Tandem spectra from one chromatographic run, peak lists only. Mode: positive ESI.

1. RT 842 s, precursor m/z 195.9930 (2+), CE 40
51.9403/65
67.9350/35
68.9428/56
72.9372/17
83.9297/11
84.9375/32
85.9454/46
95.0492/52
101.9402/14
102.9482/78
103.9556/11
113.9634/14
118.9432/13
119.9506/16
120.9584/31
121.9663/9
125.9637/67
126.9715/37
131.9510/30
131.9740/36
132.9590/8
133.3726/9
135.7821/8
140.9503/12
142.9669/8
143.9748/53
144.9826/36
149.9610/68
153.9587/13
155.9743/100
156.9757/15
167.0703/12
167.9721/17
172.9779/33
178.9909/50
190.9871/12

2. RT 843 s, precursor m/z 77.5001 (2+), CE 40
50.6880/11
60.0446/100
79.4490/11
88.0274/11
103.6332/10
110.3062/13

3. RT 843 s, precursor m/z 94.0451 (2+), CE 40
50.3533/3
54.0342/12
59.5214/15
59.5715/4
67.0291/3
67.0543/4
68.0496/6
68.5263/15
71.0291/100
71.5299/6
79.9668/4
80.0343/45
80.5350/4
81.0332/4
82.5372/20
91.5421/6
96.0447/5
116.4455/3

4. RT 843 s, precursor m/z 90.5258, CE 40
53.9978/95
57.5562/100

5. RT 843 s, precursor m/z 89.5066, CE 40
60.0865/90
62.5483/100
73.5544/99

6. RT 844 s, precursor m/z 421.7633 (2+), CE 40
71.0728/12
71.0842/8
79.8229/6
86.0963/100
108.0393/6
118.3932/7
124.9996/28
130.2306/7
163.0151/15
174.9894/8
184.0732/14
189.0051/14
203.0221/7
216.2965/9
311.0419/7
506.3598/44
507.3622/15
741.4117/7

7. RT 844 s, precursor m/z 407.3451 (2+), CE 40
59.4054/7
63.4327/8
71.0728/9
71.0844/8
85.1011/8
86.0962/88
104.7632/8
120.7345/9
124.9997/39
163.1495/8
184.0728/100
264.2690/39
303.9156/10
434.3665/10
478.3303/16
542.5854/10
669.8389/11
694.0351/10

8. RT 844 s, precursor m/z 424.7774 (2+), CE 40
61.0011/14
70.6397/14
71.0673/13
86.0964/99
116.2498/16
119.8707/15
120.1251/16
125.0002/30
131.5773/15
145.9856/14
198.5670/16
343.1950/100
344.1937/17
506.3605/62
507.3612/17
675.7859/19
679.2289/18

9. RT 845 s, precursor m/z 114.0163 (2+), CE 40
51.3016/4
58.6203/5
59.5215/12
62.9292/8
71.0291/100
80.0344/48
82.5372/11
90.0008/35
90.5018/7
91.0008/11
99.0060/53
100.0062/32
101.5090/9
103.9151/4
108.0122/5
110.5133/9
119.9572/22
121.9662/27
123.9643/6
137.9676/6
166.7234/5
194.1873/4

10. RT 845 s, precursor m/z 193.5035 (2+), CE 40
54.2480/9
67.0545/9
68.9433/10
70.5255/9
84.9378/13
87.7527/8
102.9486/56
107.0492/11
114.9482/12
120.9586/15
124.7550/9
125.2309/10
125.3798/10
125.9642/62
132.5087/11
135.0439/79
143.9746/38
155.9744/100
166.9921/10
178.9902/21
226.1654/9

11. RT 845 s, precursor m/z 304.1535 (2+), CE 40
51.8638/67
53.3836/59
97.1770/70
191.1966/95
202.2799/97
203.4289/80
236.7748/79
258.8876/100
271.0750/73
486.7956/84
605.6465/83

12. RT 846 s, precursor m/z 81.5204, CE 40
52.8760/7
54.0342/100
59.4642/6

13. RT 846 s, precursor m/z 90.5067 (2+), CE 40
65.2311/100

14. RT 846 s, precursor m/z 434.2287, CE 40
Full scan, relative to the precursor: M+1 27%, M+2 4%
55.0546/3
57.0702/3
59.0314/25
61.0107/26
62.9900/5
67.0543/3
69.0699/3
71.0731/6
73.0470/9
75.0262/27
77.0055/3
77.0418/100
78.0411/2
79.0209/31
81.0003/3
83.0859/2
86.0966/18
91.0576/55
93.0367/62
95.0162/7
100.0576/6
102.0369/3
105.0731/10
114.0736/3
116.0526/3
116.9844/2
119.0891/2
124.9999/6
133.1044/2
140.9848/3
184.0733/6
195.0230/2
341.1366/3
355.1479/3
411.2131/19
434.2300/3

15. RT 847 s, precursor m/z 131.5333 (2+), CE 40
57.9352/2
67.4909/1
76.4962/1
78.9986/3
87.0040/4
88.0041/59
88.5061/3
89.0018/13
97.0096/100
97.5117/4
98.0072/25
99.5121/23
100.0139/1
100.5100/5
106.0146/13
107.0123/4
108.5175/11
109.5152/3
111.0201/2
115.9638/21
116.9719/9
117.9594/5
118.9673/2
133.9745/14
135.9698/3
138.9798/3
140.9754/1
156.9903/1

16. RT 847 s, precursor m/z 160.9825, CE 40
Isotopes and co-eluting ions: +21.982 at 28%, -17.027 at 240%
78.9308/22
92.0760/49
120.0558/100

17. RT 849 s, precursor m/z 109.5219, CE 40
65.9922/2
69.0449/2
71.9404/5
72.9372/5
74.9978/17
77.9990/2
84.0027/7
86.0065/2
87.0039/100
90.9477/2
96.0093/26
98.0137/6

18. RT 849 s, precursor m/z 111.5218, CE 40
82.1162/5
88.0041/79
89.0022/41
97.0096/100
98.0072/53
106.0150/11

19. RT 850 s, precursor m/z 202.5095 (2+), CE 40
54.1092/6
61.3647/5
105.0698/13
106.0649/7
128.8586/5
133.1019/8
153.3840/6
158.3371/6
161.0959/100
169.5779/6
175.1121/7
191.6511/5
209.7876/6
326.2390/6

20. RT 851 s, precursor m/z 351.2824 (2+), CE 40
55.5611/4
55.5640/5
60.0810/6
82.0651/10
86.0966/48
91.5197/4
97.2538/5
124.9998/43
156.8453/5
172.4938/5
184.0730/100
241.2850/6
262.2522/29
263.2559/6
264.2681/7
541.5093/6
542.0033/5

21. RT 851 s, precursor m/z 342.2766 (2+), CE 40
55.0546/6
60.0812/7
67.0546/8
80.2747/4
82.0651/12
86.0964/54
124.9997/33
134.9832/6
184.0733/100
262.2528/48
264.2690/21
274.8867/6

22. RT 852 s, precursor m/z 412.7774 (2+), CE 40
60.1541/14
64.2997/14
71.0729/16
76.0408/15
81.5734/19
82.8674/15
86.0966/99
92.0816/20
124.9996/28
240.1512/17
248.0283/15
288.5248/15
319.1931/33
337.2039/100
506.3601/34

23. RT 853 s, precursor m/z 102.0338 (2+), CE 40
56.9651/4
59.0606/21
60.0447/100
61.0398/7
61.0479/4
67.5100/1
76.5149/1
79.0178/1
88.0234/1

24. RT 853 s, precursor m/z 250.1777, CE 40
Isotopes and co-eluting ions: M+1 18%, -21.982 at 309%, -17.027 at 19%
85.5283/49
106.2235/46
115.6862/48
120.8351/45
122.4692/43
155.9768/42
221.7032/47
250.1763/100

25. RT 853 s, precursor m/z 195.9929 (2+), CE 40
51.9402/57
51.9426/11
67.9350/39
68.9427/54
72.9370/37
83.9297/14
84.4053/9
84.9375/21
85.9453/50
95.0492/49
102.9479/73
103.9556/31
113.9639/37
118.9426/16
119.9510/32
120.9586/16
125.9641/59
126.9642/11
126.9724/40
127.6315/9
131.9504/17
131.9740/14
140.9502/12
141.9593/17
142.9672/16
143.9746/57
144.9827/21
149.9614/81
153.9595/32
155.9747/100
166.9904/11
167.0702/15
167.9719/19
172.9770/22
178.9909/45
357.9592/10

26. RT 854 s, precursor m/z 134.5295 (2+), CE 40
51.8711/1
61.9282/4
63.9275/2
78.4932/1
79.4927/1
80.9950/1
90.0008/58
90.5027/2
91.0007/34
93.5030/1
94.0399/4
98.5080/1
99.0060/100
99.5081/8
100.0058/50
101.5086/30
102.0104/2
102.5084/13
106.9489/2
108.0115/13
108.0554/1
109.0112/8
110.5140/13
111.5139/7
113.0171/4
118.0396/1
119.9573/20
120.9649/9
121.9570/13
121.9660/4
122.9644/5
123.9643/2
137.9674/15
139.9671/8
142.9732/3
167.7697/1

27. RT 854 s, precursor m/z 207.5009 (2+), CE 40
56.9650/3
57.4483/2
68.9429/11
71.3644/3
81.0381/2
84.9597/100
102.9706/17
115.9642/14
116.9722/4
119.6483/2
120.9808/6
125.9862/3
133.9751/4
143.9974/11
155.9743/5
271.4436/2
388.6718/3

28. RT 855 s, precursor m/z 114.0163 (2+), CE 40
56.0499/4
58.2970/4
60.0445/5
69.0699/5
71.0291/100
74.0599/19
74.2098/4
80.0345/49
80.5349/5
82.5369/22
83.0600/15
90.0006/47
90.5022/6
91.0009/40
99.0058/46
100.0058/36
101.5090/4
102.0297/5
104.2948/4
108.0111/4
119.9568/8
120.9580/8
121.9576/4
121.9660/20
123.9649/5
137.9662/4
209.4486/4
209.9414/4
209.9617/4

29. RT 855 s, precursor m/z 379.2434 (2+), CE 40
79.9576/25
89.3924/26
94.2922/31
123.7866/32
144.3993/28
165.0658/26
184.0734/100
360.4126/30
486.7144/32
568.4041/31
629.7999/31

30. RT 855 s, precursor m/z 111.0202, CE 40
59.0030/5
87.0042/32
88.0042/59
89.0021/7
96.0096/5
97.0096/100
98.0073/23
106.0146/20

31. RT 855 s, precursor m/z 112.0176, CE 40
88.0041/63
89.0017/19
97.0096/70
98.0072/100
104.1082/8
106.0146/12

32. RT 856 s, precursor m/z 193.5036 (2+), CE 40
50.3700/11
66.6282/11
77.4747/11
80.0948/11
84.9375/23
102.9482/66
107.0496/17
120.9588/14
125.9639/66
135.0437/100
141.3801/13
143.9747/53
155.9742/99
178.9910/24
286.4707/13
320.1696/14
321.6723/12

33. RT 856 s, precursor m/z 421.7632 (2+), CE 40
67.0546/10
71.0733/11
71.0858/8
76.1071/7
81.0698/8
85.1013/7
86.0966/100
90.9826/7
98.9838/14
124.9997/33
138.0307/7
155.8006/7
161.0104/8
163.0161/17
165.6892/7
174.9895/12
184.0734/40
189.0058/15
203.7928/7
335.1685/8
337.1681/9
449.7887/8
506.3610/64
507.3629/16
822.2894/8

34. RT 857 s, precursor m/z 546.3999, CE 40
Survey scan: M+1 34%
57.0702/63
62.9117/57
89.0596/100
111.0818/57
138.0834/73
328.1823/73

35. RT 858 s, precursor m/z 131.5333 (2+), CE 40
57.9351/2
76.4961/3
78.9988/4
87.0040/4
88.0043/62
88.5062/2
89.0021/14
97.0095/100
97.5114/5
98.0072/28
99.5120/24
100.0144/2
100.5100/6
106.0146/13
107.0122/5
108.5174/12
109.5153/3
111.0202/3
115.9638/23
116.9719/9
117.9594/5
118.9677/2
133.9744/14
135.9698/4
138.9797/4
156.9899/1

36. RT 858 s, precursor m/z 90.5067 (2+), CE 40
55.7977/78
73.3955/76
92.2027/83
99.2573/90
108.1751/90
113.6916/100
154.1004/80
154.5821/79

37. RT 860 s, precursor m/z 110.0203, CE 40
72.9370/7
74.9976/22
84.0027/7
87.0039/100
88.0040/43
96.0091/21
97.0098/59
98.0133/7

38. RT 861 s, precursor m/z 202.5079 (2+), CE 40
52.7046/65
53.1969/73
54.1065/74
64.5466/79
92.0769/100
96.4954/75
125.9643/88
136.4030/75
137.8936/80
167.9763/71
170.7122/73
205.2213/75
245.3697/84
278.6290/68
326.4328/96
401.3874/87

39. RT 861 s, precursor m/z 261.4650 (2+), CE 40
63.3833/72
71.1771/61
81.6314/61
154.3509/71
155.9742/100
174.9552/73
190.1027/65
191.7719/64

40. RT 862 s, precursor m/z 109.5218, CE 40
65.9924/2
71.9403/8
72.9370/6
74.9977/20
77.9987/2
84.0030/13
86.0062/4
87.0040/100
90.9473/1
93.0080/1
96.0091/26
98.0135/7

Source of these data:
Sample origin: Canis lupus familiaris
Acquired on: Thermo Q Exactive Orbitrap
Material: serum
This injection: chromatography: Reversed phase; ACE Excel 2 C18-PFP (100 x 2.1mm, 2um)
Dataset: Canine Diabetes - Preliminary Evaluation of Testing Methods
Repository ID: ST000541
